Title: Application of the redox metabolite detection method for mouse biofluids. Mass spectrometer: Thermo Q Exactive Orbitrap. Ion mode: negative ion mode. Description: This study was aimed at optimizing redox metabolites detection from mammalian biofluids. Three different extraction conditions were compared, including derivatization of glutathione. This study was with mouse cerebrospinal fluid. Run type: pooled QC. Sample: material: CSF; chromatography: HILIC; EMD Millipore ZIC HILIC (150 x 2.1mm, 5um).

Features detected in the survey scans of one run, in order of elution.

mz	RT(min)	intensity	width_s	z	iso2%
135.945	9.46	3.1e4	12	-	-
144.030	9.46	3.1e4	12	-	-
93.035	9.49	1.7e5	492	-	-
395.021	9.49	1.4e5	13	1	-
249.150	9.49	6.4e4	77	-	-
168.013	9.49	4.3e4	12	-	-
86.025	9.49	4.0e4	11	-	-
137.024	9.49	3.9e4	14	-	-
356.976	9.49	3.3e4	21	-	-
410.986	9.49	3.2e4	5	-	-
242.221	9.49	3.1e4	6	-	-
111.045	9.49	3.1e4	6	-	-
294.180	9.49	3.0e4	3	-	-
126.020	9.49	2.7e4	6	-	-
163.061	9.51	7.4e4	15	-	-
149.097	9.51	3.4e4	6	-	-
178.095	9.51	3.0e4	8	-	-
114.936	9.51	2.9e4	12	-	-
593.036	9.51	2.7e4	11	-	-
105.936	9.54	3.5e4	8	-	-
116.960	9.54	3.1e4	11	-	-
96.009	9.54	2.8e4	12	-	-
228.205	9.56	3.5e4	17	-	-
99.009	9.56	3.2e5	6	-	-
166.054	9.56	7.6e4	17	-	-
169.087	9.56	4.4e4	53	-	-
171.066	9.56	4.2e4	11	-	-
350.995	9.56	3.4e4	11	-	-
133.014	9.56	3.2e4	11	-	-
108.004	9.56	3.0e4	9	-	-
396.970	9.59	1.7e5	8	-	-
174.963	9.59	6.0e4	14	-	-
175.088	9.59	5.4e4	6	-	-
326.188	9.59	4.6e4	16	-	-
102.056	9.59	4.2e4	9	-	-
235.121	9.59	3.4e4	11	-	-
143.035	9.59	3.3e4	11	-	-
199.098	9.59	3.1e4	9	-	-
239.140	9.59	3.0e4	9	-	-
225.099	9.61	6.9e4	14	-	-
107.050	9.61	4.3e4	80	-	-
241.144	9.61	3.0e4	6	-	-
381.049	9.63	6.9e4	5	-	-
586.993	9.63	4.5e4	6	-	-
408.059	9.63	4.2e4	6	-	-
409.043	9.63	4.0e4	5	-	-
614.964	9.63	3.8e4	6	-	-
365.975	9.63	3.2e4	6	-	-
375.038	9.64	4.1e5	4	1	-
152.989	9.64	3.8e5	12	-	-
260.993	9.64	2.9e5	4	1	-
138.986	9.64	2.6e5	6	-	-
229.987	9.64	2.5e5	3	-	-
358.047	9.64	2.2e5	7	-	-
350.975	9.64	1.6e5	3	-	-
276.987	9.64	1.5e5	4	-	-
332.063	9.64	1.5e5	4	1	-
88.004	9.64	1.5e5	314	-	-
319.048	9.64	1.4e5	4	1	-
104.035	9.64	1.2e5	17	-	-
321.985	9.64	1.2e5	4	-	-
364.991	9.64	1.2e5	4	-	-
124.991	9.64	1.2e5	6	-	-
110.991	9.64	1.2e5	9	-	-
416.947	9.64	1.1e5	4	1	-
592.980	9.64	1.1e5	3	-	-
335.043	9.64	1.1e5	3	-	-
223.028	9.64	1.1e5	53	-	-
174.999	9.64	1.1e5	6	-	-
539.024	9.64	9.1e4	3	-	-
363.038	9.64	9.0e4	3	-	-
393.049	9.64	8.8e4	4	-	-
347.043	9.64	8.7e4	5	-	-
275.013	9.64	8.3e4	3	-	-
122.968	9.64	7.6e4	24	-	-
339.057	9.64	7.6e4	3	-	-
277.996	9.64	7.6e4	3	-	-
175.049	9.64	7.3e4	4	-	-
390.049	9.64	6.9e4	3	-	-
362.038	9.64	6.4e4	3	-	-
145.123	9.64	6.3e4	27	-	-
182.964	9.64	6.1e4	161	-	-
303.974	9.64	5.5e4	4	-	-
212.002	9.64	5.5e4	27	-	-
86.000	9.64	5.4e4	6	-	-
184.961	9.64	5.3e4	8	-	-
157.014	9.64	4.9e4	5	-	-
137.967	9.64	4.6e4	20	-	-
226.018	9.64	4.6e4	3	-	-
334.047	9.64	4.4e4	6	-	-
392.065	9.64	4.1e4	6	-	-
273.976	9.64	3.9e4	4	-	-
98.743	9.64	3.8e4	9	-	-
349.058	9.64	3.8e4	3	-	-
338.958	9.64	3.7e4	4	-	-
183.103	9.64	3.6e4	23	-	-
178.992	9.64	3.5e4	8	-	-
250.978	9.64	3.4e4	5	-	-
134.049	9.64	3.2e4	11	-	-
93.019	9.64	3.2e4	9	-	-
159.030	9.64	3.2e4	15	-	-
134.047	9.64	3.2e4	23	-	-
231.982	9.64	3.1e4	6	-	-
297.883	9.66	1.0e5	9	-	-
362.993	9.66	9.3e4	4	-	-
297.153	9.66	5.9e4	6	-	-
398.956	9.66	5.3e4	6	-	-
391.034	9.66	5.2e4	4	-	-
302.052	9.66	4.9e4	11	-	-
261.980	9.66	3.8e4	6	-	-
374.054	9.66	3.5e4	7	-	-
410.959	9.66	3.5e4	4	-	-
174.041	9.66	4.0e5	12	1	-
127.004	9.66	2.4e5	15	-	-
295.885	9.66	1.2e5	23	-	-
339.200	9.66	1.2e5	29	1	-
123.902	9.66	1.0e5	26	-	-
175.038	9.66	7.9e4	6	-	-
146.046	9.66	6.2e4	17	-	-
213.982	9.66	6.1e4	32	-	-
222.915	9.66	6.1e4	6	-	-
226.996	9.66	5.6e4	12	-	-
228.932	9.66	3.5e4	17	-	-
199.025	9.69	5.7e4	24	-	-
172.143	9.69	3.9e4	85	-	-
98.967	9.69	3.4e4	14	-	-
319.078	9.69	2.7e4	5	-	-
152.060	9.71	3.1e5	14	-	-
74.025	9.71	3.4e4	18	-	-
267.233	9.71	3.4e4	5	-	-
179.989	9.71	3.3e4	8	-	-
108.042	9.71	3.2e4	15	-	-
320.062	9.74	6.2e4	19	-	-
140.978	9.74	3.7e4	18	-	-
140.966	9.74	3.1e4	11	-	-
242.221	9.74	2.7e4	5	-	-
171.066	9.76	4.7e4	31	-	-
179.056	9.76	3.3e4	15	-	-
133.066	9.76	2.7e4	8	-	-
121.029	9.79	3.1e5	52	-	-
90.971	9.79	2.1e5	70	-	-
96.977	9.79	9.9e4	18	-	-
380.048	9.79	8.0e4	14	-	-
175.017	9.79	6.5e4	8	-	-
168.013	9.79	4.6e4	66	-	-
185.082	9.79	4.3e4	188	-	-
113.061	9.79	3.1e4	18	-	-
570.998	9.81	4.1e5	3	-	-
359.043	9.81	4.0e5	3	1	-
375.038	9.81	2.9e5	3	1	-
351.057	9.81	2.9e5	3	1	-
373.039	9.81	2.0e5	5	-	-
260.993	9.81	1.2e5	3	-	-
374.042	9.81	1.0e5	3	-	-
358.047	9.81	9.5e4	2	-	-
276.987	9.81	8.4e4	3	-	-
321.985	9.81	7.3e4	3	-	-
416.947	9.81	7.2e4	3	-	-
229.986	9.81	6.9e4	3	-	-
332.062	9.81	6.8e4	3	-	-
364.991	9.81	6.1e4	3	-	-
393.049	9.81	6.1e4	5	-	-
319.048	9.81	5.7e4	3	-	-
350.975	9.81	5.5e4	3	-	-
362.994	9.81	5.3e4	3	-	-
592.980	9.81	4.8e4	2	-	-
275.013	9.81	3.8e4	3	-	-
261.073	9.82	1.2e5	12	-	-
156.943	9.82	9.5e4	24	-	-
381.981	9.82	8.8e4	14	-	-
252.994	9.82	6.4e4	18	-	-
460.901	9.82	6.1e4	15	-	-
136.040	9.82	5.9e4	14	-	-
88.040	9.82	5.3e4	39	-	-
102.056	9.82	4.0e4	39	-	-
253.002	9.82	3.9e4	3	-	-
162.960	9.82	3.7e4	14	-	-
304.068	9.82	3.2e4	12	-	-
103.999	9.82	3.0e4	17	-	-
258.921	9.82	2.9e4	9	-	-
228.997	9.82	2.8e4	8	-	-
96.009	9.82	2.7e4	24	-	-
99.009	9.84	4.3e5	18	-	-
198.954	9.84	4.6e4	24	-	-
503.055	9.84	3.9e4	8	-	-
159.023	9.84	3.7e4	11	-	-
137.041	9.87	2.5e5	14	-	-
192.973	9.87	7.8e4	26	-	-
132.030	9.87	4.2e4	12	-	-
187.098	9.87	3.2e4	17	-	-
435.079	9.87	3.1e4	14	-	-
174.089	9.89	5.4e4	16	-	-
117.056	9.89	3.1e4	14	-	-
116.080	9.89	2.9e4	49	-	-
131.083	9.92	6.6e4	12	-	-
93.019	9.92	3.4e4	11	-	-
99.045	9.92	3.1e4	40	-	-
388.972	9.92	2.7e4	26	-	-
260.992	9.94	4.0e4	5	-	-
364.991	9.94	3.3e4	5	-	-
306.985	9.94	4.0e5	5	1	10
257.981	9.94	2.0e5	4	-	-
171.007	9.94	1.6e5	13	-	-
426.938	9.94	1.2e5	4	-	-
351.057	9.94	7.8e4	3	-	-
259.984	9.94	5.9e4	7	-	-
183.971	9.94	5.8e4	27	-	-
164.981	9.94	4.4e4	51	-	-
225.186	9.94	3.2e4	5	-	-
229.986	9.94	3.1e4	3	-	-
409.008	9.94	2.9e4	5	-	-
276.987	9.94	2.8e4	4	-	-
298.047	9.94	2.7e4	15	-	-
375.038	9.96	2.8e5	6	-	-
359.043	9.96	8.0e4	4	-	-
570.998	9.96	5.0e4	5	-	-
373.039	9.96	2.8e4	4	-	-
218.031	9.97	2.0e5	60	-	-
87.045	9.97	1.6e5	533	-	-
127.999	9.97	1.4e5	48	-	-
335.976	9.97	9.9e4	24	-	-
386.066	9.97	8.0e4	6	1	-
374.042	9.97	7.9e4	5	-	-
191.011	9.97	7.3e4	8	-	-
155.000	9.97	6.4e4	18	-	-
335.043	9.97	4.4e4	6	-	-
129.014	9.97	3.6e4	18	-	-
305.052	9.97	3.3e4	6	-	-
90.028	9.97	3.1e4	38	-	-
471.025	9.97	2.9e4	6	-	-
379.966	9.99	9.2e4	25	-	-
382.955	9.99	4.1e4	30	-	-
289.983	9.99	2.7e4	22	-	-
152.035	10.03	4.4e4	218	-	-
126.020	10.03	3.3e4	31	-	-
122.033	10.03	3.1e4	28	-	-
239.115	10.05	9.5e4	14	1	-
152.981	10.06	3.9e5	43	-	-
393.049	10.06	1.5e5	6	-	-
184.977	10.06	4.8e4	40	-	-
93.001	10.06	3.5e4	31	-	-
103.040	10.06	3.3e4	35	-	-
219.015	10.06	2.9e4	18	-	-
637.050	10.08	8.3e4	24	-	-
376.042	10.08	6.1e4	7	-	-
306.985	10.10	4.2e5	4	-	-
245.971	10.10	4.1e5	12	-	-
343.029	10.10	3.8e5	29	1	-
368.009	10.10	3.4e5	17	1	3
164.057	10.10	3.1e5	25	-	-
193.024	10.10	2.5e5	27	-	-
361.039	10.10	2.2e5	26	1	-
504.009	10.10	2.2e5	18	1	-
251.017	10.10	1.7e5	29	-	-
257.981	10.10	1.7e5	5	1	-
294.994	10.10	1.6e5	34	-	-
299.038	10.10	1.3e5	23	1	-
411.048	10.10	1.2e5	16	-	-
131.024	10.10	1.1e5	26	-	-
84.009	10.10	1.1e5	120	-	-
96.977	10.10	1.1e5	28	-	-
306.969	10.10	1.0e5	31	-	-
311.982	10.10	1.0e5	9	-	-
208.046	10.10	9.7e4	22	-	-
390.982	10.10	8.6e4	41	-	-
426.938	10.10	8.5e4	5	-	-
301.018	10.10	8.2e4	28	-	-
365.011	10.10	7.8e4	30	-	-
393.038	10.10	6.8e4	17	-	-
586.993	10.10	6.8e4	5	-	-
227.961	10.10	6.4e4	25	-	-
505.031	10.10	5.6e4	20	-	-
337.041	10.10	5.5e4	37	-	-
426.006	10.10	5.4e4	16	-	-
128.997	10.10	5.2e4	157	-	-
151.001	10.10	4.3e4	37	-	-
220.147	10.10	4.2e4	13	-	-
347.043	10.10	4.0e4	17	-	-
372.971	10.10	4.0e4	39	-	-
93.019	10.10	4.0e4	13	-	-
216.020	10.10	3.7e4	13	-	-
168.999	10.10	3.7e4	21	-	-
153.092	10.10	3.1e4	31	-	-
189.004	10.10	3.1e4	27	-	-
321.985	10.10	3.0e4	7	-	-
833.050	10.10	2.7e4	21	-	-
274.104	10.12	1.2e5	13	-	-
233.007	10.12	4.7e4	27	-	-
71.014	10.14	3.3e5	32	-	-
343.016	10.14	6.3e4	24	-	-
503.983	10.14	4.7e4	14	-	-
379.050	10.14	4.3e4	13	-	-
421.073	10.14	4.0e4	16	-	-
150.002	10.14	4.0e4	7	-	-
231.000	10.14	3.9e4	26	-	-
361.027	10.14	3.5e4	9	-	-
298.972	10.14	3.4e4	23	-	-
638.053	10.14	3.3e4	17	-	-
277.018	10.14	3.1e4	17	-	-
185.009	10.14	3.0e4	15	-	-
100.988	10.14	2.9e4	32	-	-
421.004	10.14	2.9e4	21	-	-
281.028	10.17	3.1e5	29	1	-
130.999	10.17	2.3e5	27	-	-
217.016	10.17	9.5e4	20	-	-
263.017	10.17	8.5e4	27	-	-
487.020	10.17	7.7e4	22	-	-
317.049	10.17	7.1e4	21	-	-
246.977	10.17	5.1e4	43	-	-
210.029	10.17	4.4e4	13	-	-
293.997	10.17	3.9e4	23	-	-
127.076	10.17	3.6e4	57	-	-
103.999	10.17	3.1e4	11	-	-
242.220	10.17	3.0e4	8	-	-
194.082	10.17	2.9e4	20	-	-
425.003	10.19	2.8e5	20	-	-
426.058	10.19	2.5e5	15	-	-
443.014	10.19	1.6e5	16	1	-
439.014	10.19	3.1e4	23	-	-
365.054	10.19	2.7e4	20	-	-
105.019	10.21	3.5e5	27	-	-
441.050	10.21	2.7e5	22	1	7
502.980	10.21	2.0e5	16	-	-
304.989	10.21	1.3e5	29	-	-
358.993	10.21	1.2e5	25	1	-
520.991	10.21	1.1e5	14	1	-
166.044	10.21	9.3e4	28	-	-
619.041	10.21	8.6e4	28	1	-
363.037	10.21	8.1e4	16	-	-
655.061	10.21	5.7e4	20	-	-
461.024	10.21	4.4e4	12	-	-
283.007	10.21	4.1e4	25	-	-
204.999	10.21	3.6e4	22	-	-
200.020	10.21	3.3e4	37	-	-
340.204	10.21	2.7e4	9	-	-
406.032	10.23	1.2e5	20	-	-
366.990	10.23	8.2e4	30	-	-
417.052	10.23	2.8e4	11	-	-
213.002	10.25	1.3e5	46	-	-
185.155	10.25	7.0e4	62	-	-
241.144	10.25	4.2e4	8	-	-
366.977	10.25	3.3e4	29	-	-
851.063	10.25	3.0e4	25	-	-
407.028	10.28	3.1e5	12	1	-
393.049	10.28	1.9e5	6	-	-
147.024	10.28	7.4e4	15	-	-
116.983	10.28	6.7e4	26	-	-
313.004	10.28	6.7e4	24	-	-
421.024	10.28	6.6e4	13	-	-
102.028	10.28	6.1e4	28	-	-
320.062	10.28	5.8e4	18	-	-
155.000	10.28	5.1e4	9	-	-
146.018	10.28	5.0e4	48	-	-
353.054	10.28	3.9e4	7	-	-
118.999	10.28	3.8e4	17	-	-
360.973	10.28	3.7e4	26	-	-
245.007	10.28	3.6e4	21	-	-
112.040	10.28	2.9e4	15	-	-
111.045	10.28	2.9e4	32	-	-
179.989	10.28	2.7e4	13	-	-
191.030	10.32	1.0e5	11	-	-
147.036	10.32	9.1e4	13	-	-
395.027	10.32	4.7e4	8	-	-
399.042	10.32	3.6e4	18	-	-
144.030	10.32	3.4e4	50	-	-
96.985	10.32	3.2e4	30	-	-
377.017	10.36	8.0e4	10	1	-
228.996	10.36	7.5e4	19	-	-
328.951	10.36	3.2e4	11	-	-
178.096	10.36	3.1e4	31	-	-
173.082	10.36	2.9e4	66	-	-
381.005	10.36	2.7e4	12	-	-
393.049	10.39	2.0e5	6	1	-
570.998	10.39	1.7e5	6	1	-
259.984	10.39	1.7e5	4	-	-
359.043	10.39	1.5e5	10	-	-
374.042	10.39	1.3e5	6	-	-
260.993	10.39	1.2e5	6	-	-
351.057	10.39	1.2e5	7	-	-
138.986	10.39	1.1e5	9	-	-
586.993	10.39	9.3e4	10	1	-
381.049	10.39	8.9e4	6	-	-
373.039	10.39	7.7e4	3	-	-
332.063	10.39	7.3e4	7	-	-
335.043	10.39	6.3e4	12	-	-
229.987	10.39	6.2e4	7	-	-
252.994	10.39	5.7e4	18	-	-
319.048	10.39	5.6e4	4	-	-
321.985	10.39	5.5e4	5	-	-
350.976	10.39	4.5e4	8	-	-
358.047	10.39	4.5e4	4	-	-
392.052	10.39	4.4e4	5	-	-
114.020	10.39	4.3e4	42	-	-
389.034	10.39	4.1e4	7	-	-
302.052	10.39	3.9e4	7	-	-
341.073	10.39	3.5e4	15	-	-
327.034	10.39	3.5e4	8	-	-
365.975	10.39	2.8e4	4	-	-
92.025	10.39	2.8e4	28	-	-
428.933	10.39	2.8e4	9	-	-
